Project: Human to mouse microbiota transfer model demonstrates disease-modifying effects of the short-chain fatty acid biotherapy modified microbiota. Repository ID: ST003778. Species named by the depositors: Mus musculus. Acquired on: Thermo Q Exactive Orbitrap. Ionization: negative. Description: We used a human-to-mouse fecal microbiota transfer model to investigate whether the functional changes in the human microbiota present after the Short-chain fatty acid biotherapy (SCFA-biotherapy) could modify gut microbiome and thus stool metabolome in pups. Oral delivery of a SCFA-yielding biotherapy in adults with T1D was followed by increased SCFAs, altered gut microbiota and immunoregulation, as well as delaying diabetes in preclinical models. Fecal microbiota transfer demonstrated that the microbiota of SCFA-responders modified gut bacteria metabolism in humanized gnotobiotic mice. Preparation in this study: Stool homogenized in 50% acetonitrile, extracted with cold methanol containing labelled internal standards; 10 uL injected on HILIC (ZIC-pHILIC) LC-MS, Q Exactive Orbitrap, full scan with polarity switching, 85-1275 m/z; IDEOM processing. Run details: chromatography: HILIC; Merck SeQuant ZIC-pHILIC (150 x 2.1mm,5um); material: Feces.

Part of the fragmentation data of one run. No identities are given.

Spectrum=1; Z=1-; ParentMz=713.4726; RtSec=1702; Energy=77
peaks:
157.140|81, 126.507|85
114.535|82, 106.409|100
88.156|96, 78.555|78
76.439|80
$$$$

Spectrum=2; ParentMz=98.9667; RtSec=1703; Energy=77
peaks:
94.884|26, 92.068|28
60.993|100, 60.009|80
59.969|25, 56.995|25
$$$$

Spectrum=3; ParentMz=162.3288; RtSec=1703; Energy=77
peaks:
145.890|9, 123.045|7
122.967|4, 121.051|4
115.920|22, 99.926|10
96.960|100, 95.952|16
91.018|4, 85.029|4
80.965|7, 79.957|70
72.969|6, 65.003|6
61.988|13, 60.993|17
59.985|6, 56.995|21
$$$$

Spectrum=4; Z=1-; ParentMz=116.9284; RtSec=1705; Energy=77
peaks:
116.928|100, 100.926|11
99.926|94, 73.029|2
72.969|2, 60.993|11
$$$$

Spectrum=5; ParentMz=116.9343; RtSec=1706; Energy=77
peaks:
100.926|11, 99.926|100
73.029|2, 72.969|4
60.993|11
$$$$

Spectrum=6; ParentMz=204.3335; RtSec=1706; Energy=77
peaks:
189.055|3, 166.054|4
151.040|2, 114.936|2
108.022|8, 98.956|4
96.960|100, 95.952|7
92.064|4, 81.953|4
80.965|5, 79.957|92
61.988|4, 59.985|16
56.995|9
$$$$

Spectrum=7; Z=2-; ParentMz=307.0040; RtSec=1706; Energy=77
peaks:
439.071|3, 267.527|4
267.026|15, 212.041|4
151.039|4, 124.040|3
107.861|3, 98.955|4
96.960|64, 95.952|8
92.068|6, 92.063|3
81.953|5, 80.965|4
80.917|9, 79.957|100
78.918|3, 61.988|9
$$$$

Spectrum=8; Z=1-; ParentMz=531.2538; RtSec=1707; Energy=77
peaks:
79.957|2, 78.919|100
$$$$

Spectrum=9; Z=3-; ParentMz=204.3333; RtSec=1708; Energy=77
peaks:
166.054|3, 151.040|3
114.936|2, 108.022|8
98.956|6, 96.960|100
95.952|5, 81.953|4
80.965|4, 79.957|79
61.988|4, 59.985|17
56.995|12
$$$$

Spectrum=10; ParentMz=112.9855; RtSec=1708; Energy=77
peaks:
112.985|3, 68.995|100
$$$$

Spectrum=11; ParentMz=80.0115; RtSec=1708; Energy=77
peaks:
65.014|14, 63.962|30
61.988|100, 60.993|16
$$$$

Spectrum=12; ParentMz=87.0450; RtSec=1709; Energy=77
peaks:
87.045|100, 87.009|27
87.004|12, 86.956|16
85.999|53
$$$$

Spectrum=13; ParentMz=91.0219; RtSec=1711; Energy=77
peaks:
91.022|38, 76.961|5
75.962|48, 74.990|100
68.996|4, 65.014|9
59.967|47, 59.013|15
$$$$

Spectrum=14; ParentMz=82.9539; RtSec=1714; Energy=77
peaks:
82.954|100, 66.959|17
$$$$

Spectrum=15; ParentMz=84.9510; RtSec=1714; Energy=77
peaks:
84.951|100, 68.956|18
52.961|1
$$$$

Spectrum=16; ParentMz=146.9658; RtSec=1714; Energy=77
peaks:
61.988|100
$$$$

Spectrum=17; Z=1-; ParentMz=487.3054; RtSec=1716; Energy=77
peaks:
282.193|43, 189.955|42
128.115|36, 122.110|34
80.996|43, 61.988|100
$$$$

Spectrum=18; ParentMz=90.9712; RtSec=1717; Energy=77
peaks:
90.971|47, 75.962|47
74.990|100, 65.014|22
60.958|4, 59.967|44
59.013|15, 56.017|4
$$$$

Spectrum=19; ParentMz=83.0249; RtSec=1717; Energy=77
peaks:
83.025|8, 66.959|100
$$$$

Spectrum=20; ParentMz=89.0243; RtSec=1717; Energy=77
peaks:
89.024|100, 59.013|13
51.014|11
$$$$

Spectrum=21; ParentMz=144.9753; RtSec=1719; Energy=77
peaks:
118.041|10, 106.107|3
100.985|7, 100.926|4
99.926|21, 92.067|6
82.954|21, 79.957|14
61.988|50, 60.993|32
56.995|100
$$$$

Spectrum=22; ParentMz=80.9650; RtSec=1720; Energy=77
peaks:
80.965|100, 66.009|6
63.962|3, 61.988|14
$$$$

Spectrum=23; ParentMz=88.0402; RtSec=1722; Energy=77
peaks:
88.040|100, 55.904|3
$$$$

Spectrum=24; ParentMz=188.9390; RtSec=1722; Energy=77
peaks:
188.939|26, 114.965|4
82.954|11, 59.985|100
56.995|80
$$$$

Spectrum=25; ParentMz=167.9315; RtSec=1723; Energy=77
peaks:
148.973|2, 140.978|4
122.967|6, 82.954|86
81.953|29, 80.957|4
79.957|27, 66.959|6
61.988|100, 60.993|9
59.985|10, 56.995|6
$$$$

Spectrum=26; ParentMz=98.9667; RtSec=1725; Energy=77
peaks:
95.981|32, 92.066|46
79.944|33, 60.993|85
60.009|100, 58.029|35
$$$$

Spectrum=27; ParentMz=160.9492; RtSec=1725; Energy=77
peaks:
144.891|11, 143.889|23
142.891|10, 120.972|19
116.928|18, 115.920|72
108.039|10, 99.926|30
96.960|20, 94.993|22
79.957|13, 72.969|36
71.013|12, 61.988|64
60.993|100
$$$$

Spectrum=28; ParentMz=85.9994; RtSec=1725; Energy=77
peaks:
85.999|40, 68.956|100
$$$$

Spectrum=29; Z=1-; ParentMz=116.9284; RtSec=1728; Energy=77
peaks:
116.928|100, 100.926|11
99.926|90, 73.029|2
72.970|2, 60.993|8
$$$$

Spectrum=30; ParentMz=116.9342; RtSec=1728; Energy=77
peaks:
100.926|13, 99.926|100
72.970|2, 60.993|10
$$$$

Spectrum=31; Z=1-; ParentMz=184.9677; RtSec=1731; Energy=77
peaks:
184.968|5, 166.957|6
146.966|3, 140.978|4
131.096|3, 122.967|7
98.049|3, 83.050|4
64.068|3, 61.988|100
60.993|10, 56.995|6
$$$$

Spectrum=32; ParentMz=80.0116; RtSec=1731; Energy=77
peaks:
68.038|15, 63.962|23
61.988|100, 61.068|14
$$$$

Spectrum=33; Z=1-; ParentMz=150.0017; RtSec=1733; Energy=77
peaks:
150.002|100, 136.016|3
122.007|1, 109.888|1
92.068|1, 63.992|3
61.988|3, 51.078|1
$$$$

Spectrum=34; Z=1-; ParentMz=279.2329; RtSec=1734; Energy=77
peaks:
279.233|100, 127.602|10
123.757|9, 79.474|10
76.819|8, 61.988|22
53.926|8, 50.143|7
50.124|7
$$$$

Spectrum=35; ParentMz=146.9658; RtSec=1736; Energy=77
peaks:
61.988|100
$$$$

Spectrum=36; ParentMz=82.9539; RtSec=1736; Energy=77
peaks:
82.954|100, 66.959|16
$$$$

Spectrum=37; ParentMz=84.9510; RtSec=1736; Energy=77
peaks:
84.951|100, 68.956|18
52.961|1
$$$$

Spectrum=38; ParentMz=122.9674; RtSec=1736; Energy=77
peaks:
109.017|7, 94.030|7
92.066|8, 82.954|27
61.988|45, 59.985|100
56.995|53
$$$$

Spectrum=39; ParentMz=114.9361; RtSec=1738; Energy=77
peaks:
114.936|100, 97.931|10
92.066|2, 71.050|2
71.013|3
$$$$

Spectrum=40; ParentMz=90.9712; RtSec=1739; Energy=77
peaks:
90.971|84, 75.962|55
74.990|100, 66.004|6
65.014|11, 59.967|39
59.013|23
$$$$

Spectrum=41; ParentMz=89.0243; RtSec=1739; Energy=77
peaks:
89.024|100, 86.608|15
85.184|15, 69.234|12
62.655|14, 62.162|14
60.204|12, 60.142|12
56.651|14, 56.468|12
54.062|12, 52.756|15
51.630|11
$$$$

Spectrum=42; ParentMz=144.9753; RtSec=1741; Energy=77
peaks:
100.985|8, 99.926|21
82.954|12, 71.011|5
61.988|64, 60.993|27
56.995|100
$$$$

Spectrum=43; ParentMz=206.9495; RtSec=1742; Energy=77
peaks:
188.940|3, 166.054|11
82.954|3, 79.957|12
61.988|100, 59.985|5
56.995|5
$$$$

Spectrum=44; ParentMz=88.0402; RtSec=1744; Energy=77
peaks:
88.040|100, 64.128|4
$$$$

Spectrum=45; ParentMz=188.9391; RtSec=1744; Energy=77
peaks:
188.939|23, 162.960|3
114.965|4, 82.954|4
59.985|100, 56.995|74
$$$$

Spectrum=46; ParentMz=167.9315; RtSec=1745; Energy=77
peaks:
140.978|3, 122.967|6
82.954|60, 81.961|3
81.953|26, 80.957|3
79.957|27, 66.959|5
61.988|100, 60.993|7
59.985|12, 56.995|6
$$$$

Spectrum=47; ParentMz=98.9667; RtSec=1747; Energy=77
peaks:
82.954|100, 74.013|21
67.101|19, 60.993|49
60.919|18, 60.009|30
$$$$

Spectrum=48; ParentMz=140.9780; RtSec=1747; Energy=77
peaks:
112.004|23, 92.067|35
78.919|87, 74.994|100
71.903|17, 61.988|92
60.993|26, 56.995|57
$$$$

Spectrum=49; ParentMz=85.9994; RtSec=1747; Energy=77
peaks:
85.999|58, 68.956|100
52.961|6
$$$$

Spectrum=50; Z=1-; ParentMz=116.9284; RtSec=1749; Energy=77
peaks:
116.928|100, 100.926|12
99.926|87, 72.969|3
60.993|8
$$$$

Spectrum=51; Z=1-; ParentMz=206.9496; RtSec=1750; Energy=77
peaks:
188.939|2, 82.954|3
61.988|100, 59.985|4
56.995|5
$$$$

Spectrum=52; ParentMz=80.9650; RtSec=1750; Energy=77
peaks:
80.965|100, 72.928|4
70.901|3, 66.009|4
65.014|4, 63.962|5
61.988|15
$$$$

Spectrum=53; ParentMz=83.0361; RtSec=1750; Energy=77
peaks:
66.959|100, 66.010|4
$$$$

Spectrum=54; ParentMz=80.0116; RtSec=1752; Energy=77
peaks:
61.988|100
$$$$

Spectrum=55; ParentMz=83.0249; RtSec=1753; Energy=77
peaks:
83.025|16, 66.959|100
66.009|4
$$$$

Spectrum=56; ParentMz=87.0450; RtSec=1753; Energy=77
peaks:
87.045|100, 53.988|9
$$$$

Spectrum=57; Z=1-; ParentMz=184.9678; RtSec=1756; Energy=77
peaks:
184.967|5, 142.179|4
125.097|4, 122.968|9
92.068|5, 92.063|5
61.988|100, 60.993|7
56.995|7
$$$$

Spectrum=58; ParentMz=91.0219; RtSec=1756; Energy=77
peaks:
91.022|24, 75.962|53
74.991|100, 65.014|15
59.967|29, 59.013|22
$$$$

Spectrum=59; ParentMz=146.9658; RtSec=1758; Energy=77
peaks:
61.988|100
$$$$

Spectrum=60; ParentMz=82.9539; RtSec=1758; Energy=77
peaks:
82.954|100, 66.959|17
66.009|1
$$$$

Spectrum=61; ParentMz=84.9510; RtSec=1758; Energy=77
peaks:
84.951|100, 68.956|19
52.961|1
$$$$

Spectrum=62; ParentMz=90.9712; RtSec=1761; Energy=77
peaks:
90.971|96, 75.962|62
74.991|100, 65.014|18
59.967|42, 59.013|26
$$$$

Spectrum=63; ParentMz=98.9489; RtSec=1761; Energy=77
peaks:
98.949|100, 82.954|25
68.029|3, 60.993|5
58.030|4
$$$$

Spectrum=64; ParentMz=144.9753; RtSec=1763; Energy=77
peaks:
101.980|5, 100.985|6
99.931|4, 99.926|19
94.997|3, 89.086|4
85.029|4, 82.954|7
79.977|4, 61.988|74
60.993|33, 56.995|100
$$$$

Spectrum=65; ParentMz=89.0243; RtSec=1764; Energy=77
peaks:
89.024|100, 66.793|24
59.013|24, 56.165|18
$$$$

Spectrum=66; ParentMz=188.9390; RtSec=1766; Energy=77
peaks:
188.939|28, 162.960|3
114.965|4, 82.954|4
59.985|100, 56.995|72
$$$$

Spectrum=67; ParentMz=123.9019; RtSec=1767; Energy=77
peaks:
123.902|100, 82.954|7
69.034|6, 68.951|2
61.988|28, 59.985|33
56.995|21
$$$$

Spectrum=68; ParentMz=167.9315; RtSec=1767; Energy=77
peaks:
148.973|2, 140.978|4
122.968|6, 92.067|3
82.954|65, 81.953|28
80.957|3, 79.957|28
66.959|4, 61.988|100
60.993|11, 59.985|11
56.995|6
$$$$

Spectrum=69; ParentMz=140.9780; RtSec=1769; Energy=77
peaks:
98.061|19, 92.068|21
92.063|19, 78.919|100
74.994|83, 70.065|15
61.988|59, 60.993|33
56.995|48
$$$$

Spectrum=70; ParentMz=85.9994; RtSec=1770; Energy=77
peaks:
86.000|67, 72.067|5
68.956|100, 52.961|6
$$$$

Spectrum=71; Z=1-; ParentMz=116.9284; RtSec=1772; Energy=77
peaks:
116.928|100, 100.926|10
99.926|82, 73.029|2
72.969|3, 60.993|9
$$$$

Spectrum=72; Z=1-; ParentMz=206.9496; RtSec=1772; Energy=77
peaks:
188.940|3, 82.954|2
79.957|3, 61.988|100
59.985|4, 56.995|5
$$$$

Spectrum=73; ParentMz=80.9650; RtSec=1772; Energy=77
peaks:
80.965|100, 64.019|4
61.988|15
$$$$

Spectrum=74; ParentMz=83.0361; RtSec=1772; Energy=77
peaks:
66.959|100, 66.009|5
$$$$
